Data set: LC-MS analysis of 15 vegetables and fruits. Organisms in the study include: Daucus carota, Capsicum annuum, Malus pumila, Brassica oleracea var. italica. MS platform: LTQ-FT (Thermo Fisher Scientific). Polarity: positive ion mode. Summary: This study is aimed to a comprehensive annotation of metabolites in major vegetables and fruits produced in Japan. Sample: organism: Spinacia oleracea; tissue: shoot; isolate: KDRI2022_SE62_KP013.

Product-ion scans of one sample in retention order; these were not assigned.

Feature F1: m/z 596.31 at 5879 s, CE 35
243.11	6
261.23	10
335.11	6
353.22	14
547.29	3
561.23	100
578.56	12
579.20	38

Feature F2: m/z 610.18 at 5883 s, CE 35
220.97	8
222.07	4
267.02	22
268.03	14
281.10	9
282.04	7
355.03	86
356.01	100
370.96	4
372.02	7
415.96	3
550.30	9
551.35	5
577.87	4
580.39	4
592.28	5
593.49	5

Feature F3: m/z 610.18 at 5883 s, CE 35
221.09	5
223.01	3
267.02	15
267.98	6
269.06	14
281.09	7
282.07	3
283.00	8
355.03	54
356.03	32
357.05	100
373.05	3
551.30	4
578.84	4
593.27	5
594.67	3

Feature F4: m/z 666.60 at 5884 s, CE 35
250.87	9
263.35	14
293.24	12
311.52	8
345.06	48
349.06	11
365.17	10
403.32	11
429.01	28
438.38	8
441.29	13
461.17	9
462.45	13
469.31	13
480.88	13
491.07	10
536.43	12
565.08	10
569.54	9
577.77	8
600.32	29
607.34	14
608.04	8
609.87	18
613.23	17
621.37	25
635.23	27
649.37	100

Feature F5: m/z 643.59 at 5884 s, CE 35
208.15	6
223.54	6
251.14	7
335.42	100
336.52	44
341.13	6
349.49	5
388.81	4
397.29	5
479.63	5
495.38	5
520.13	4
522.10	6
533.33	10
536.14	8
569.01	10
578.56	5
582.54	6
583.59	9
593.65	6
597.59	5
607.50	12
610.34	5
610.95	5
611.94	6
612.60	6
625.41	65
626.24	13

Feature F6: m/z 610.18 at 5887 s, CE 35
221.02	5
222.02	3
266.92	21
268.02	15
281.08	11
282.16	7
355.07	100
356.04	94
371.04	4
372.02	5
416.05	4
550.30	7
551.36	7
577.68	8
592.32	3
593.46	5

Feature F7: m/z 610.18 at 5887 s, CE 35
220.96	6
266.95	22
268.02	9
269.04	17
281.05	10
282.06	5
283.06	8
355.06	66
356.03	40
357.08	100
372.92	4
551.37	6
552.41	3
578.80	4
593.26	4
594.35	6

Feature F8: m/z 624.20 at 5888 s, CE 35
250.76	17
265.21	17
267.01	26
277.26	16
355.10	85
435.19	13
497.94	15
511.63	15
521.12	22
530.16	15
533.20	19
545.39	30
546.32	53
548.54	18
549.40	15
550.30	14
563.26	73
564.22	93
565.40	59
567.25	16
574.34	27
587.27	17
591.67	51
592.35	28
596.33	32
605.25	93
606.29	100
607.24	30

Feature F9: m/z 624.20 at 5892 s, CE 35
266.80	14
289.13	10
293.04	14
339.01	16
355.08	100
545.18	28
546.35	95
547.28	14
551.16	25
563.56	32
564.50	61
565.22	81
565.84	10
566.57	20
567.35	10
568.09	13
570.14	14
575.53	24
578.21	23
587.49	28
591.72	18
592.38	21
596.24	26
597.38	23
605.44	64
606.39	71
607.38	22
608.08	10

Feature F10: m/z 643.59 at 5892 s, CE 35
277.30	5
307.40	9
308.21	10
335.33	100
336.44	65
363.39	7
370.90	5
395.35	7
409.92	5
413.33	6
445.17	6
451.33	5
467.29	7
505.99	16
508.63	6
509.36	8
522.11	8
523.15	9
540.60	6
565.39	9
583.11	8
585.97	6
597.43	15
609.54	6
610.47	10
611.24	16
625.44	63
626.29	10

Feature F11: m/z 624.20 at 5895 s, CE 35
267.05	20
347.14	20
355.03	100
371.14	24
409.04	14
426.41	21
534.34	21
537.93	13
539.31	21
546.25	48
547.52	14
548.53	22
550.14	22
560.91	26
562.52	15
563.43	65
564.41	82
565.33	35
574.96	26
580.32	23
582.36	22
590.97	21
592.26	65
594.82	14
596.34	40
605.41	67
606.42	96
607.30	24

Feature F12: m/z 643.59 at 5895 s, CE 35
253.00	4
277.25	5
308.39	4
309.55	4
333.51	3
335.42	100
336.37	27
361.94	4
363.04	4
372.30	4
376.00	7
408.09	3
413.23	8
441.37	4
443.23	5
510.87	3
537.09	4
539.29	4
560.10	6
565.17	4
571.42	3
583.31	7
594.40	6
607.13	5
610.34	10
612.00	7
625.36	62
626.27	10

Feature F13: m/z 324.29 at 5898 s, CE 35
212.06	4
240.35	4
242.20	4
245.17	21
263.26	16
268.09	100
306.27	51
307.25	44

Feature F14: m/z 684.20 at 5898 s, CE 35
266.94	5
281.06	4
324.94	8
341.04	58
355.08	24
358.76	4
429.02	100
665.30	4
666.42	3

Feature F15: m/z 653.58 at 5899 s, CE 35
190.76	7
200.96	16
214.96	5
232.97	6
286.89	7
313.23	5
333.34	7
355.13	9
369.12	5
371.53	5
373.22	7
383.19	38
389.06	14
401.11	13
403.30	16
406.79	9
431.12	8
439.31	9
471.35	6
490.96	5
593.29	44
594.36	16
599.44	12
600.40	7
604.43	11
625.48	12
635.51	100
636.11	5

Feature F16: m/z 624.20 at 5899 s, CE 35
356.16	3
373.18	6
547.19	8
557.38	5
565.31	8
575.35	5
589.21	6
593.34	4
607.20	100

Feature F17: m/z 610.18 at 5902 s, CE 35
220.97	5
267.04	20
281.09	9
355.04	100
370.91	6
549.28	5
576.97	3

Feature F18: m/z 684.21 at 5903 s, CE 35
267.03	7
281.13	4
324.94	8
341.00	45
354.93	14
358.83	3
429.06	100
665.34	3
666.44	4

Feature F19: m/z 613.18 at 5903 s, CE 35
220.95	6
223.07	5
251.00	5
267.00	14
267.97	19
269.02	22
270.02	9
281.01	6
282.12	9
283.09	6
284.19	4
305.28	5
355.04	42
356.01	81
357.00	96
358.04	100
372.84	4
373.96	4
417.09	5
491.35	4
492.29	7
545.27	4
553.10	5
563.44	5
579.92	8
581.29	6
594.68	10
595.33	13

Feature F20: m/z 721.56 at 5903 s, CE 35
373.33	7
391.26	13
513.59	5
532.96	5
549.49	5
575.55	5
623.53	4
629.60	3
641.43	6
661.42	4
665.54	4
671.31	5
685.63	4
689.32	100
703.51	19

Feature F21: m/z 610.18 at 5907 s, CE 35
221.12	6
266.94	20
281.04	10
355.02	100
370.96	5
549.28	6
576.90	3
591.37	3

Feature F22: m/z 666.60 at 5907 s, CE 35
220.77	22
223.46	26
272.91	24
330.27	23
337.08	23
349.40	31
352.07	34
357.21	76
469.35	32
485.02	29
501.48	34
541.40	31
555.57	28
581.40	88
595.31	40
599.48	51
606.47	33
609.39	89
611.57	26
613.23	61
617.47	100
630.59	33
631.46	43
634.25	32
635.45	32
642.10	31
648.33	64
649.24	77

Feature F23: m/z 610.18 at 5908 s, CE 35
220.98	8
222.05	3
266.96	25
267.98	14
281.04	10
282.01	8
355.02	91
356.01	100
370.91	4
372.01	4
550.29	4
551.33	3
577.87	4
592.38	5
593.50	5

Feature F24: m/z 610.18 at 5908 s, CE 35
221.05	6
223.11	3
266.97	22
267.92	8
269.09	18
280.98	13
282.05	5
283.06	7
355.06	68
356.08	47
357.04	100
370.97	3
372.97	5
578.76	5
593.38	7
594.56	4

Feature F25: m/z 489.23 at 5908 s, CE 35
156.95	11
178.15	5
184.97	7
191.10	5
203.08	7
207.11	18
209.09	11
215.08	5
228.93	20
231.09	14
232.87	11
247.00	14
263.12	11
265.18	4
281.23	4
293.12	47
329.10	5
333.33	5
340.97	8
369.09	43
373.28	5
383.12	76
401.08	100
403.34	5
432.27	4
460.98	7
470.58	13
471.34	25

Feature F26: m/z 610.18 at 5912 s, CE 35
220.99	5
267.01	19
281.12	10
355.06	100
370.99	5
549.29	7
565.31	3
576.92	3
591.30	4
592.52	3

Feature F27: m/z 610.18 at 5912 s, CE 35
221.09	5
266.97	18
268.03	15
281.03	10
282.05	6
355.04	72
356.01	100
371.00	4
371.95	5
550.26	6
577.84	4
592.32	5
593.27	3

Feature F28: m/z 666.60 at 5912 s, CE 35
201.01	16
307.21	52
311.25	29
345.11	18
356.03	15
405.02	16
461.33	14
490.28	13
501.45	55
507.66	18
519.42	14
531.58	23
541.48	36
564.29	13
577.87	21
579.11	16
581.31	49
599.27	88
604.35	44
605.48	14
607.38	17
617.83	19
620.15	20
622.32	15
625.40	58
633.13	16
648.28	100
649.41	52

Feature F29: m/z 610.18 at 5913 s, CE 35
221.08	5
223.11	3
266.92	16
267.99	9
268.99	13
281.09	8
283.09	6
355.05	54
356.01	38
357.01	100
372.96	3
578.87	4

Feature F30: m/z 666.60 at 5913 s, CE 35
345.10	19
358.24	13
359.04	11
361.18	16
373.00	13
389.30	12
419.16	9
429.19	13
469.53	9
487.11	11
535.36	13
544.75	16
579.29	15
581.25	18
582.23	11
583.73	10
593.15	16
597.28	20
600.20	27
607.42	9
609.16	15
616.44	12
618.35	16
621.36	10
631.61	21
635.34	11
649.42	100
650.70	10
